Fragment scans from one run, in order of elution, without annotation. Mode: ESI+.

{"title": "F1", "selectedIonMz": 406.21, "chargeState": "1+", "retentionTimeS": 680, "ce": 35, "msms": {"208.94": 0.020,"226.97": 1.000,"388.68": 0.116}}

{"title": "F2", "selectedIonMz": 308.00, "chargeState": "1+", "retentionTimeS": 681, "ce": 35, "msms": {"160.93": 0.019,"178.97": 0.024,"201.85": 0.125,"207.87": 0.023,"208.92": 0.032,"243.90": 0.465,"244.98": 0.071,"262.17": 0.032,"263.15": 0.022,"265.79": 0.376,"279.88": 0.909,"281.00": 0.022,"289.96": 0.075,"291.08": 0.024,"307.91": 1.000}}

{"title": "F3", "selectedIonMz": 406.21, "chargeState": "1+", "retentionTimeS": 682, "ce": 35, "msms": {"209.01": 0.020,"226.94": 1.000,"388.14": 0.036,"388.85": 0.081}}

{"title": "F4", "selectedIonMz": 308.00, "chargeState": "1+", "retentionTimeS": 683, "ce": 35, "msms": {"161.09": 0.028,"162.13": 0.033,"174.80": 0.021,"178.94": 0.020,"201.88": 0.111,"208.02": 0.021,"208.99": 0.044,"214.52": 0.017,"243.89": 0.429,"245.01": 0.074,"262.07": 0.028,"265.78": 0.343,"266.78": 0.017,"272.16": 0.020,"279.88": 0.796,"281.01": 0.020,"289.97": 0.081,"290.91": 0.043,"307.89": 1.000}}

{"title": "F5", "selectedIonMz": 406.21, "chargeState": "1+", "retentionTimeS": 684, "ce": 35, "msms": {"209.09": 0.021,"226.99": 1.000,"388.58": 0.110}}

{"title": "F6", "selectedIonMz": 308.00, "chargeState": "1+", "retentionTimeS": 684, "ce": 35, "msms": {"161.01": 0.071,"162.02": 0.044,"174.92": 0.017,"178.65": 0.016,"201.37": 0.016,"201.98": 0.097,"208.03": 0.042,"208.89": 0.035,"233.69": 0.019,"243.94": 0.411,"245.00": 0.066,"262.15": 0.026,"265.80": 0.362,"266.97": 0.022,"271.79": 0.015,"279.85": 0.729,"281.00": 0.029,"289.99": 0.098,"290.97": 0.020,"307.91": 1.000}}

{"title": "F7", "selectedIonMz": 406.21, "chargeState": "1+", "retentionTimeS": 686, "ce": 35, "msms": {"226.92": 1.000,"388.68": 0.090}}

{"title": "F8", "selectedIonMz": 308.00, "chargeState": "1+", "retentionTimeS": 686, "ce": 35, "msms": {"129.95": 0.019,"142.99": 0.036,"146.89": 0.022,"147.98": 0.017,"160.95": 0.163,"161.99": 0.126,"174.96": 0.028,"179.02": 0.023,"201.81": 0.104,"207.99": 0.022,"209.03": 0.047,"214.65": 0.048,"228.81": 0.017,"233.13": 0.039,"243.91": 0.465,"244.98": 0.070,"262.09": 0.048,"263.02": 0.027,"265.82": 0.367,"279.85": 0.770,"280.89": 0.025,"289.11": 0.024,"290.10": 0.070,"290.97": 0.029,"307.85": 1.000}}

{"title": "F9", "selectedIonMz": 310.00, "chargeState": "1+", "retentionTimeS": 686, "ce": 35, "msms": {"113.92": 0.047,"174.89": 0.016,"201.80": 0.030,"203.79": 0.077,"207.94": 0.024,"208.85": 0.019,"243.95": 0.135,"245.20": 0.027,"245.96": 0.240,"247.00": 0.043,"265.02": 0.047,"267.85": 0.326,"269.05": 0.017,"281.86": 0.749,"292.01": 0.070,"293.18": 0.017,"309.91": 1.000}}

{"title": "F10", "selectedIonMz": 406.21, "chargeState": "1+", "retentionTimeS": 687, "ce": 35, "msms": {"226.93": 1.000,"388.75": 0.064}}

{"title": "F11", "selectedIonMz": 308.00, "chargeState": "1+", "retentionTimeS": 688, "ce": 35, "msms": {"98.03": 0.026,"129.89": 0.024,"142.96": 0.079,"144.05": 0.032,"147.04": 0.026,"147.93": 0.034,"160.98": 0.313,"162.02": 0.183,"175.00": 0.022,"178.97": 0.030,"180.03": 0.016,"201.95": 0.111,"207.90": 0.031,"208.98": 0.042,"214.57": 0.053,"228.70": 0.021,"233.20": 0.076,"243.97": 0.489,"244.88": 0.057,"262.04": 0.090,"265.86": 0.385,"272.28": 0.044,"277.06": 0.027,"279.91": 0.787,"289.35": 0.025,"290.02": 0.106,"291.05": 0.042,"307.93": 1.000}}

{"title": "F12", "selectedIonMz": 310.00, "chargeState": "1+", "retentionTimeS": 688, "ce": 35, "msms": {"113.97": 0.047,"201.88": 0.036,"204.02": 0.050,"208.12": 0.021,"209.07": 0.034,"210.00": 0.021,"243.94": 0.178,"245.09": 0.035,"245.99": 0.322,"247.01": 0.034,"264.10": 0.022,"265.11": 0.048,"267.78": 0.329,"268.81": 0.022,"281.88": 0.933,"291.97": 0.095,"293.02": 0.022,"309.98": 1.000}}

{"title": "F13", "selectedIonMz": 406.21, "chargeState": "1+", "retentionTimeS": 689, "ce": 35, "msms": {"226.94": 1.000,"388.60": 0.108}}

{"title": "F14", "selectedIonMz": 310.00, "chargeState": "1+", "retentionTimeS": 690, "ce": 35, "msms": {"113.94": 0.059,"201.87": 0.044,"203.89": 0.076,"208.96": 0.033,"243.91": 0.174,"245.37": 0.052,"246.06": 0.235,"246.96": 0.055,"265.00": 0.020,"267.82": 0.284,"281.90": 0.987,"292.07": 0.069,"309.88": 1.000}}

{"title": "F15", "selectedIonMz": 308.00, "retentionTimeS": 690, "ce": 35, "msms": {"97.91": 0.039,"130.00": 0.060,"130.88": 0.028,"142.98": 0.101,"144.02": 0.051,"146.93": 0.064,"147.93": 0.046,"157.13": 0.020,"160.95": 0.466,"162.07": 0.338,"174.88": 0.032,"179.06": 0.028,"201.84": 0.124,"207.86": 0.037,"209.09": 0.028,"214.73": 0.032,"228.66": 0.019,"233.03": 0.040,"237.77": 0.031,"243.85": 0.575,"245.00": 0.100,"260.91": 0.030,"262.10": 0.152,"263.01": 0.024,"264.27": 0.019,"265.87": 0.417,"272.16": 0.028,"279.90": 0.930,"280.96": 0.048,"289.13": 0.038,"290.06": 0.120,"291.12": 0.043,"307.90": 1.000}}

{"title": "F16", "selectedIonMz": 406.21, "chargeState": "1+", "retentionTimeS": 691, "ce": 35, "msms": {"226.93": 1.000,"388.59": 0.145}}

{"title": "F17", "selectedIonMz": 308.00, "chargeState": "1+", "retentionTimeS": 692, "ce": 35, "msms": {"97.94": 0.024,"129.91": 0.056,"131.02": 0.032,"142.99": 0.091,"143.96": 0.097,"146.96": 0.056,"148.05": 0.055,"161.06": 0.625,"161.99": 0.306,"174.86": 0.021,"178.71": 0.036,"201.83": 0.138,"208.07": 0.040,"209.02": 0.037,"214.56": 0.028,"233.12": 0.020,"243.93": 0.463,"245.00": 0.087,"261.23": 0.037,"262.04": 0.121,"265.86": 0.413,"272.02": 0.025,"279.93": 0.940,"290.01": 0.148,"291.01": 0.019,"307.92": 1.000}}

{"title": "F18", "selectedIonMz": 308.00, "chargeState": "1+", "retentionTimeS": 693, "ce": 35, "msms": {"97.88": 0.027,"129.81": 0.061,"130.99": 0.042,"142.96": 0.123,"144.00": 0.062,"146.87": 0.047,"148.01": 0.042,"157.06": 0.025,"160.96": 0.620,"162.06": 0.417,"174.80": 0.027,"178.90": 0.022,"179.83": 0.020,"187.62": 0.016,"202.00": 0.143,"207.94": 0.028,"209.04": 0.037,"233.18": 0.024,"243.94": 0.419,"244.95": 0.066,"247.83": 0.017,"261.25": 0.050,"262.07": 0.137,"262.95": 0.019,"265.85": 0.408,"271.98": 0.036,"277.25": 0.028,"279.92": 0.807,"281.03": 0.030,"289.81": 0.137,"290.97": 0.031,"307.90": 1.000}}

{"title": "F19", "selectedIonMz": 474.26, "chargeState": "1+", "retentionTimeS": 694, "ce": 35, "msms": {"164.90": 0.089,"176.89": 0.029,"222.01": 1.000,"223.03": 0.075,"236.08": 0.075,"253.11": 0.029,"293.12": 0.031,"310.15": 0.023,"312.05": 0.279,"456.16": 0.066,"457.19": 0.191,"458.28": 0.039,"474.25": 0.077}}

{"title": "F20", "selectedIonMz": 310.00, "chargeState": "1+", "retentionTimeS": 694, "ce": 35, "msms": {"113.87": 0.058,"176.89": 0.019,"201.91": 0.038,"203.85": 0.086,"208.03": 0.021,"209.00": 0.030,"243.97": 0.161,"244.99": 0.031,"245.90": 0.285,"246.97": 0.047,"265.03": 0.026,"267.78": 0.387,"281.89": 0.938,"292.08": 0.071,"293.20": 0.021,"309.90": 1.000}}

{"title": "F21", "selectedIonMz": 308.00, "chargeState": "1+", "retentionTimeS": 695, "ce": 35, "msms": {"97.94": 0.034,"130.01": 0.060,"130.94": 0.025,"142.99": 0.075,"144.05": 0.044,"146.81": 0.048,"147.92": 0.028,"158.16": 0.030,"160.94": 0.482,"161.99": 0.336,"174.82": 0.020,"201.97": 0.125,"208.16": 0.055,"208.94": 0.048,"214.66": 0.026,"243.93": 0.427,"244.94": 0.060,"261.09": 0.031,"262.07": 0.127,"265.90": 0.358,"266.93": 0.023,"271.94": 0.024,"272.88": 0.022,"279.90": 0.877,"290.03": 0.120,"290.94": 0.031,"307.94": 1.000}}

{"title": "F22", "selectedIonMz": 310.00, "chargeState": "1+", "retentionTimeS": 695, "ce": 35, "msms": {"113.91": 0.062,"147.97": 0.023,"201.85": 0.031,"203.91": 0.087,"208.04": 0.021,"208.99": 0.032,"224.88": 0.023,"244.00": 0.199,"245.21": 0.039,"245.92": 0.292,"246.96": 0.050,"267.83": 0.433,"281.90": 1.000,"282.96": 0.022,"292.09": 0.068,"292.88": 0.031,"309.85": 0.997}}

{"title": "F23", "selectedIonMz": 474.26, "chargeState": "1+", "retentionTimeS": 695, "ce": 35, "msms": {"164.89": 0.091,"176.99": 0.032,"222.00": 1.000,"223.07": 0.090,"236.07": 0.075,"253.10": 0.032,"293.12": 0.036,"310.19": 0.027,"312.05": 0.288,"456.36": 0.067,"457.20": 0.193,"458.20": 0.035,"474.18": 0.083}}

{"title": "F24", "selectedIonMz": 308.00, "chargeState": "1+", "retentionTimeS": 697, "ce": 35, "msms": {"97.99": 0.027,"129.87": 0.041,"142.85": 0.056,"143.98": 0.044,"147.05": 0.025,"147.99": 0.035,"160.94": 0.331,"161.98": 0.236,"174.85": 0.026,"179.01": 0.017,"180.05": 0.022,"201.83": 0.118,"207.98": 0.052,"209.05": 0.046,"243.90": 0.478,"245.02": 0.077,"262.08": 0.086,"263.20": 0.025,"265.80": 0.325,"267.04": 0.027,"279.83": 0.776,"280.93": 0.016,"289.08": 0.019,"290.12": 0.111,"291.04": 0.020,"307.86": 1.000}}

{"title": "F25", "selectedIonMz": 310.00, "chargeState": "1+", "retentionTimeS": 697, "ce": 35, "msms": {"113.90": 0.061,"202.01": 0.041,"203.92": 0.087,"207.93": 0.025,"209.00": 0.023,"243.95": 0.134,"245.85": 0.343,"246.93": 0.024,"264.96": 0.025,"267.84": 0.384,"268.96": 0.020,"281.91": 0.877,"291.98": 0.064,"293.04": 0.020,"309.91": 1.000}}

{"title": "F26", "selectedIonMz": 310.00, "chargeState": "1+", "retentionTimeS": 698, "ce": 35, "msms": {"113.88": 0.053,"201.89": 0.051,"203.82": 0.081,"209.02": 0.035,"224.95": 0.018,"244.07": 0.132,"245.85": 0.354,"247.08": 0.042,"265.03": 0.022,"267.84": 0.408,"268.83": 0.025,"281.90": 0.896,"292.07": 0.074,"309.92": 1.000}}

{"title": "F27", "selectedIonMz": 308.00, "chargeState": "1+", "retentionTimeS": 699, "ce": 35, "msms": {"129.95": 0.023,"130.95": 0.017,"142.96": 0.034,"143.96": 0.029,"146.84": 0.024,"160.92": 0.173,"162.07": 0.142,"174.88": 0.022,"178.88": 0.023,"201.93": 0.145,"207.91": 0.033,"208.99": 0.039,"243.95": 0.454,"244.94": 0.091,"262.08": 0.054,"263.08": 0.030,"265.85": 0.377,"271.95": 0.024,"279.99": 0.819,"280.87": 0.026,"290.06": 0.085,"291.05": 0.024,"307.88": 1.000}}

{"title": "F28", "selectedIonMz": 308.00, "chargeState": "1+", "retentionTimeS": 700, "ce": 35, "msms": {"130.09": 0.036,"143.03": 0.023,"160.97": 0.118,"161.98": 0.108,"178.93": 0.033,"201.84": 0.155,"208.15": 0.047,"208.96": 0.029,"243.95": 0.520,"244.96": 0.099,"262.17": 0.061,"265.89": 0.488,"267.09": 0.023,"271.84": 0.019,"272.65": 0.025,"279.91": 0.920,"280.94": 0.030,"289.99": 0.099,"291.01": 0.046,"308.01": 1.000}}

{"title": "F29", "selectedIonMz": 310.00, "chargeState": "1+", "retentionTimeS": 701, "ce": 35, "msms": {"113.96": 0.058,"147.94": 0.018,"201.94": 0.041,"203.85": 0.096,"207.89": 0.018,"208.92": 0.027,"210.08": 0.019,"243.97": 0.122,"245.89": 0.312,"247.00": 0.063,"264.97": 0.028,"267.79": 0.359,"268.98": 0.028,"281.90": 0.886,"292.04": 0.092,"309.90": 1.000}}

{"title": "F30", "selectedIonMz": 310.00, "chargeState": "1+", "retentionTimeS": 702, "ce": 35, "msms": {"113.93": 0.050,"201.92": 0.037,"203.94": 0.063,"207.89": 0.024,"210.01": 0.021,"244.01": 0.195,"245.94": 0.271,"246.95": 0.032,"264.34": 0.019,"265.12": 0.019,"267.91": 0.330,"281.86": 0.879,"292.01": 0.073,"309.87": 1.000}}

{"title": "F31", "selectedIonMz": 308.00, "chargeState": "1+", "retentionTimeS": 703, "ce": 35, "msms": {"144.01": 0.024,"161.11": 0.051,"162.02": 0.035,"201.84": 0.114,"208.11": 0.032,"237.86": 0.019,"239.68": 0.022,"243.97": 0.481,"245.01": 0.058,"262.39": 0.020,"265.85": 0.348,"279.90": 0.853,"289.41": 0.017,"290.10": 0.075,"290.78": 0.046,"307.91": 1.000}}

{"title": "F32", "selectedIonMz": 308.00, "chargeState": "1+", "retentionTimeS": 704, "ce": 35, "msms": {"162.04": 0.041,"201.89": 0.147,"208.01": 0.035,"209.14": 0.038,"237.91": 0.019,"243.88": 0.481,"244.99": 0.090,"265.78": 0.389,"279.95": 0.924,"280.99": 0.032,"290.24": 0.066,"291.11": 0.034,"307.85": 1.000}}

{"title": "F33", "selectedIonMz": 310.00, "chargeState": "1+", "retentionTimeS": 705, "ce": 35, "msms": {"113.88": 0.033,"176.85": 0.024,"201.92": 0.041,"203.80": 0.075,"209.09": 0.020,"224.89": 0.020,"243.90": 0.149,"245.25": 0.049,"245.95": 0.290,"246.90": 0.034,"267.85": 0.363,"269.00": 0.026,"281.93": 0.904,"282.91": 0.018,"292.07": 0.074,"309.88": 1.000}}

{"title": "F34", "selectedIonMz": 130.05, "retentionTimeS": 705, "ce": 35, "msms": {"83.76": 0.242,"101.94": 0.008,"109.85": 0.014,"111.86": 0.010,"121.46": 0.011,"129.86": 1.000}}

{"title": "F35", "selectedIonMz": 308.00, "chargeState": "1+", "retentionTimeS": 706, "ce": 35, "msms": {"174.84": 0.030,"178.88": 0.035,"179.96": 0.018,"201.82": 0.099,"207.90": 0.030,"208.93": 0.027,"243.92": 0.472,"244.97": 0.078,"261.97": 0.018,"262.91": 0.024,"265.84": 0.365,"266.99": 0.023,"279.87": 0.820,"280.95": 0.021,"290.12": 0.077,"290.95": 0.035,"299.47": 0.017,"307.87": 1.000}}

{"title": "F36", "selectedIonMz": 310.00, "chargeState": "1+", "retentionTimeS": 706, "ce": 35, "msms": {"113.95": 0.045,"201.91": 0.037,"203.94": 0.055,"207.91": 0.028,"210.01": 0.018,"211.07": 0.021,"243.90": 0.151,"245.14": 0.033,"245.96": 0.275,"246.99": 0.059,"265.04": 0.029,"267.81": 0.359,"268.96": 0.020,"281.97": 0.917,"292.12": 0.096,"309.87": 1.000}}

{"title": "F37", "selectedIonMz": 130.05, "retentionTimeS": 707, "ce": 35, "msms": {"83.92": 0.233,"101.92": 0.007,"109.87": 0.007,"111.92": 0.012,"112.96": 0.005,"129.88": 1.000}}

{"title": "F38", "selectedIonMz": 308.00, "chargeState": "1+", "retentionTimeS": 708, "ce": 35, "msms": {"178.99": 0.021,"179.93": 0.017,"201.79": 0.129,"207.98": 0.038,"208.99": 0.023,"222.70": 0.020,"243.89": 0.391,"244.94": 0.107,"265.79": 0.366,"272.09": 0.018,"279.88": 0.834,"281.00": 0.027,"290.05": 0.073,"291.04": 0.032,"307.96": 1.000}}

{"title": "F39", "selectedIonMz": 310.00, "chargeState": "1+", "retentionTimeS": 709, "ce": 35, "msms": {"113.88": 0.067,"201.83": 0.035,"203.82": 0.085,"207.92": 0.034,"208.96": 0.020,"243.93": 0.163,"245.95": 0.327,"246.99": 0.027,"265.00": 0.031,"267.84": 0.469,"281.90": 0.959,"292.00": 0.077,"309.90": 1.000}}

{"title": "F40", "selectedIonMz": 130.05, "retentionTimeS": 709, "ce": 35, "msms": {"83.80": 0.240,"102.00": 0.005,"111.93": 0.009,"112.98": 0.005,"129.83": 1.000}}

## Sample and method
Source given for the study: Solanum lycopersicum
Mass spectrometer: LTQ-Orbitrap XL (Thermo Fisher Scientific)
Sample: tissue: fruit; isolate: KTP001; organism: Solanum lycopersicum; dev stage: stage 2 fruit
Study: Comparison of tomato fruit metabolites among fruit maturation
